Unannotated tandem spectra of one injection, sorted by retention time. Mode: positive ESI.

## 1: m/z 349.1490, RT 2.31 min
mz	349.148	339.216	299.899	241.913	228.159	217.172	216.171	179.101	128.108	86.099
Intensity	1.00	0.12	0.13	0.12	0.18	0.21	0.24	0.12	0.17	0.14

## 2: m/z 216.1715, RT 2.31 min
mz	197.106	189.044	185.025	179.141	170.157	163.153	144.985	138.010	123.076	116.003
Intensity	0.82	1.00	0.65	0.55	0.60	0.68	0.70	0.95	0.80	0.68

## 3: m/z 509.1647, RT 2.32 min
mz	509.164	449.055	432.172	429.164	429.097	426.143	330.096	312.187	243.119	215.081
Intensity	1.00	0.04	0.05	0.12	0.04	0.04	0.04	0.04	0.05	0.06

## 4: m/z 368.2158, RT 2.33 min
mz	368.215	366.190	361.071	343.049	294.145	271.931	206.149	187.040	146.097	103.075
Intensity	1.00	0.07	0.07	0.12	0.07	0.08	0.08	0.07	0.06	0.07

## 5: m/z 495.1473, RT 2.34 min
mz	495.148	493.168	415.187	375.191	356.744	317.198	288.041	272.152	233.079	183.078
Intensity	1.00	0.18	0.07	0.06	0.05	0.05	0.06	0.06	0.06	0.33

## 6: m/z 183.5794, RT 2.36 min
mz	163.025	161.065	159.971	148.055	145.016	139.051	137.014	131.971	126.044	100.992
Intensity	0.14	1.00	0.06	0.27	0.14	0.21	0.10	0.08	0.17	0.11

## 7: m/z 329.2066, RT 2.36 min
mz	327.201	283.175	239.149	221.138	178.115	177.111	134.088	133.085	90.062	89.059
Intensity	1.00	0.09	0.08	0.09	0.06	0.42	0.10	0.99	0.05	0.89

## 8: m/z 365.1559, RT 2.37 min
mz	365.158	363.162	306.157	305.157
Intensity	0.16	1.00	0.02	0.13

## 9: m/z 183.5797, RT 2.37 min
mz	181.038	163.027	161.065	161.025	148.054	145.016	139.052	126.043	117.036	100.989
Intensity	0.13	0.16	1.00	0.04	0.07	0.06	0.33	0.15	0.04	0.05

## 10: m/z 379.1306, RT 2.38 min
mz	379.131	377.142	321.121	320.140	319.138	277.095	251.086	233.068	221.070	207.053
Intensity	1.00	0.82	0.07	0.04	0.18	0.09	0.05	0.04	0.04	0.06

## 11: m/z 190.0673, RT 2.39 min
mz	190.067	187.962	168.051	163.025	161.065	152.059	148.058	143.071	139.052	126.044
Intensity	1.00	0.01	0.04	0.04	0.38	0.04	0.08	0.02	0.12	0.07

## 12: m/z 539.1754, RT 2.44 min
mz	539.174	438.253	437.238	420.222	419.220	419.160	377.142	371.164	283.113	239.129
Intensity	1.00	0.02	0.04	0.04	0.16	0.02	0.03	0.02	0.02	0.02

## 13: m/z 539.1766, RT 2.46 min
mz	539.176	437.239	420.228	419.227	378.148	377.145	256.119	254.098	251.080	243.088
Intensity	1.00	0.04	0.03	0.08	0.03	0.10	0.03	0.04	0.03	0.07

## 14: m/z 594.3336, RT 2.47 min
mz	594.332	437.234	416.257	415.255	310.174	309.164	221.138	177.111	133.085	89.058
Intensity	1.00	0.47	0.35	0.80	0.07	0.27	0.09	0.08	0.50	0.20

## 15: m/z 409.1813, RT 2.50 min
mz	409.182	407.189	407.108	350.184	349.184	251.081
Intensity	0.53	1.00	0.02	0.03	0.13	0.01

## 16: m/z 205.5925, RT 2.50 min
mz	189.042	183.078	181.035	163.027	161.065	148.059	145.016	139.052	135.047	126.044
Intensity	0.17	0.99	0.18	0.25	1.00	0.16	0.16	0.33	0.04	0.07

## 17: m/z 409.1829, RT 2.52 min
mz	409.188	407.189	350.185	349.184
Intensity	0.08	1.00	0.02	0.12

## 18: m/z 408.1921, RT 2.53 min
mz	408.192	350.185	349.183
Intensity	1.00	0.08	0.53

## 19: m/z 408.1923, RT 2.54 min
mz	408.192	350.185	349.184
Intensity	1.00	0.09	0.54

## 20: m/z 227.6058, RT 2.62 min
mz	225.063	207.054	205.090	189.041	183.078	181.038	163.027	161.065	145.016	139.053
Intensity	0.11	0.33	1.00	0.11	0.41	0.14	0.16	0.39	0.11	0.08

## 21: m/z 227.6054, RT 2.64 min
mz	207.052	205.091	189.044	183.078	181.038	174.072	163.026	161.065	145.018	139.052
Intensity	0.45	1.00	0.26	0.64	0.12	0.10	0.23	0.64	0.21	0.20

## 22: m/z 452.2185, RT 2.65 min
mz	452.218	395.215	394.212	393.208
Intensity	1.00	0.03	0.09	0.51

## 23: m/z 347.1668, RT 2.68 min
mz	347.166	345.147	321.046	293.077	201.135	178.080	160.058	156.021	136.080	133.102
Intensity	1.00	0.04	0.05	0.04	0.04	0.04	0.04	0.03	0.04	0.04

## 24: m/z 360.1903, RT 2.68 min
mz	360.194	341.218	246.132	245.128	217.133	214.129	213.123	120.080	116.069	86.094
Intensity	1.00	0.16	0.22	0.61	0.66	0.22	0.98	0.67	0.27	0.09

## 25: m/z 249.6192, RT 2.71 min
mz	233.068	227.104	207.052	205.091	196.087	189.043	183.077	174.073	163.027	161.065
Intensity	0.37	1.00	0.42	0.50	0.17	0.21	0.40	0.13	0.37	0.34

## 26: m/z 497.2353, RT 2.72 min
mz	497.236	495.243	438.237	437.237	377.175	357.187	316.115	251.083	240.139	184.065
Intensity	1.00	0.23	0.01	0.01	0.01	0.01	0.01	0.01	0.01	0.01

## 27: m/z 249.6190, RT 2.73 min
mz	233.070	227.104	207.054	205.090	196.085	189.043	183.078	163.028	161.065	145.016
Intensity	0.34	1.00	0.36	0.40	0.11	0.25	0.15	0.22	0.37	0.16

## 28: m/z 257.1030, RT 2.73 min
mz	257.103	249.043	235.089	205.015	204.077	182.059	179.001	160.046	147.038	89.058
Intensity	1.00	0.13	0.11	0.17	0.22	0.33	0.11	0.12	0.34	0.09

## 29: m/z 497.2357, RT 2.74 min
mz	497.238	495.241	438.239	437.236
Intensity	0.15	1.00	0.02	0.12

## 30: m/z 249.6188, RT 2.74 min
mz	233.070	227.104	207.053	205.093	189.043	183.076	181.037	163.028	161.065	145.016
Intensity	0.27	1.00	0.45	0.47	0.19	0.18	0.09	0.34	0.41	0.17

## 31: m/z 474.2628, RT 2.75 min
mz	460.283	459.280	235.117	221.138	177.111	147.064	133.085	103.038	89.059	87.043
Intensity	0.16	1.00	0.09	0.11	0.36	0.11	0.64	0.40	0.62	0.11

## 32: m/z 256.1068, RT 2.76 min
mz	256.107	227.105	205.090	196.088	183.077	181.059	174.075	168.052	161.064	146.041
Intensity	1.00	0.10	0.13	0.06	0.12	0.05	0.07	0.05	0.17	0.05

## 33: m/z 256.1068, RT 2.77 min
mz	256.108	227.103	225.066	207.050	205.091	203.078	183.079	169.052	168.053	161.069
Intensity	1.00	0.08	0.05	0.05	0.29	0.05	0.19	0.05	0.05	0.07

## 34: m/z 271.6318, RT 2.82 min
mz	251.081	249.117	233.068	227.105	207.054	205.091	189.043	183.078	163.028	161.064
Intensity	0.59	1.00	0.31	0.38	0.42	0.18	0.26	0.18	0.22	0.22

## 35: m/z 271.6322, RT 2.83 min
mz	251.080	249.117	233.071	227.104	218.097	207.054	205.091	196.085	163.027	161.064
Intensity	0.50	1.00	0.20	0.35	0.14	0.36	0.23	0.20	0.21	0.34

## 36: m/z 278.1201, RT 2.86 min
mz	278.120	251.082	249.121	205.091	203.074	196.086	189.042	183.077	161.066	146.042
Intensity	1.00	0.09	0.11	0.10	0.12	0.16	0.12	0.15	0.20	0.20

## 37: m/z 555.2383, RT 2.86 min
mz	555.243	553.246	497.247	496.245	495.242	437.237
Intensity	0.27	1.00	0.01	0.02	0.13	0.04

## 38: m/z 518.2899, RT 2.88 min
mz	518.292	503.305	235.117	221.138	177.111	147.067	133.085	103.038	89.059	87.042
Intensity	0.24	0.65	0.25	0.25	0.64	0.22	1.00	0.95	0.91	0.25

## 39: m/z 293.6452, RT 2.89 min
mz	277.095	271.132	251.079	249.117	233.069	207.054	189.043	183.078	163.027	161.065
Intensity	0.43	1.00	0.54	0.38	0.38	0.54	0.31	0.24	0.28	0.27

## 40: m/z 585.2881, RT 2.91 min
mz	585.288	583.394	583.293	583.204	527.303	526.294	525.286
Intensity	1.00	0.01	0.65	0.01	0.01	0.02	0.09

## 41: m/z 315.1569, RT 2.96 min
mz	315.157	293.144	277.095	271.132	251.080	240.112	233.069	207.054	189.043	163.027
Intensity	1.00	0.11	0.05	0.03	0.07	0.03	0.04	0.06	0.03	0.04

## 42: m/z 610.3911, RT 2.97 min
mz	610.390	608.385	593.365	592.362	591.359	315.157	221.138	177.112	133.085	89.059
Intensity	0.06	1.00	0.03	0.12	0.45	0.03	0.03	0.10	0.25	0.24

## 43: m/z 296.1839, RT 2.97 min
mz	221.140	177.112	155.100	146.094	134.087	133.085	124.081	102.067	89.059	80.054
Intensity	0.07	0.34	0.21	0.07	0.05	0.79	0.20	0.21	1.00	0.16

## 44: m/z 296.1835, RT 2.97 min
mz	221.139	177.112	168.107	155.099	146.093	133.085	124.080	102.067	89.059	80.054
Intensity	0.07	0.41	0.05	0.23	0.08	0.94	0.25	0.25	1.00	0.16

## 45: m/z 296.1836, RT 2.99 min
mz	221.136	177.112	155.099	146.093	134.087	133.085	124.080	102.067	89.059	80.054
Intensity	0.09	0.37	0.20	0.09	0.09	0.95	0.27	0.32	1.00	0.24

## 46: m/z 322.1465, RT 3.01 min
mz	322.146	277.097	207.054	205.091	204.073	181.064	168.055	160.045	155.046	89.057
Intensity	1.00	0.05	0.05	0.05	0.06	0.07	0.07	0.09	0.05	0.05

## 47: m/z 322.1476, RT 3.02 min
mz	322.145	307.179	280.163	270.852	233.069	227.102	203.077	168.056	159.046	82.953
Intensity	1.00	0.08	0.09	0.08	0.08	0.09	0.10	0.09	0.08	0.08

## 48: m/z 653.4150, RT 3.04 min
mz	653.414	637.393	636.390	635.385	221.137	177.112	134.089	133.085	89.059	87.043
Intensity	1.00	0.06	0.30	0.94	0.08	0.30	0.06	0.92	0.76	0.08

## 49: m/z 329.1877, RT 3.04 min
mz	329.185	232.130	221.138	210.115	188.104	177.111	166.090	144.077	133.086	89.058
Intensity	0.10	0.05	0.11	0.07	0.30	0.32	0.51	0.58	0.56	1.00

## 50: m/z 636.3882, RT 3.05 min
mz	636.388	397.242	309.191	265.165	221.137	177.112	133.085	131.069	89.059	87.043
Intensity	0.43	0.07	0.10	0.10	0.19	0.55	1.00	0.07	0.84	0.12

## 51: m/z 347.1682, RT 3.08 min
mz	347.170	345.152	227.089	221.138	199.129	177.126	168.055	103.040	89.058	85.026
Intensity	1.00	0.03	0.03	0.03	0.03	0.03	0.03	0.03	0.07	0.03

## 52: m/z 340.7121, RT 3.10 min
mz	221.138	177.112	155.099	146.093	133.085	124.080	102.067	89.059	87.043	80.054
Intensity	0.10	0.41	0.30	0.12	0.87	0.18	0.24	1.00	0.08	0.20

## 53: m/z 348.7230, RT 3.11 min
mz	340.208	221.138	199.125	177.112	166.090	155.099	144.077	133.085	89.059	80.053
Intensity	0.09	0.19	0.12	0.39	0.22	0.12	0.13	0.74	1.00	0.10

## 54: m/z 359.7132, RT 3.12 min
mz	351.200	337.174	233.068	210.116	188.102	177.111	166.091	144.077	133.086	89.059
Intensity	0.36	0.32	0.28	0.31	0.46	0.27	0.48	0.63	0.71	1.00

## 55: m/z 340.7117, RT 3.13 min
mz	221.138	199.126	177.113	155.099	146.094	133.085	124.080	102.067	89.058	80.054
Intensity	0.10	0.06	0.36	0.25	0.13	0.89	0.16	0.21	1.00	0.13

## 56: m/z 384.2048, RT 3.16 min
mz	384.205	382.199	381.699	373.214	210.116	188.103	166.090	144.075	133.086	89.059
Intensity	1.00	0.04	0.06	0.02	0.02	0.03	0.03	0.04	0.05	0.07

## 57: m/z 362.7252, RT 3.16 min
mz	221.138	177.112	155.099	146.094	133.085	124.080	102.067	89.059	87.043	80.054
Intensity	0.12	0.47	0.30	0.14	0.99	0.20	0.24	1.00	0.10	0.21

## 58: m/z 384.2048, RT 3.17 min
mz	384.205	382.200	381.698	373.212	188.103	177.113	166.090	144.078	133.085	89.059
Intensity	1.00	0.04	0.06	0.02	0.03	0.02	0.04	0.05	0.07	0.07

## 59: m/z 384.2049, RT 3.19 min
mz	384.205	382.202	381.698	210.118	188.102	177.113	166.091	144.077	133.085	89.059
Intensity	1.00	0.03	0.05	0.02	0.03	0.02	0.03	0.02	0.07	0.09

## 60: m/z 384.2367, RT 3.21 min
mz	221.138	199.125	177.112	155.099	146.093	133.085	124.080	102.067	89.059	80.053
Intensity	0.14	0.15	0.59	0.31	0.12	1.00	0.20	0.20	0.91	0.14

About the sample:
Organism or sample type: Homo sapiens
MS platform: maXis impact HD
Study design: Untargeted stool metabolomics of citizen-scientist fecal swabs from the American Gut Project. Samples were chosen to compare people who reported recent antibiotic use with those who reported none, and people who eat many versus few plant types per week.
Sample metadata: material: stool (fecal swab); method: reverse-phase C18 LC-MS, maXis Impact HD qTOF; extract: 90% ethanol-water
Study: American Gut Phase 1 - Metabolomics
Repository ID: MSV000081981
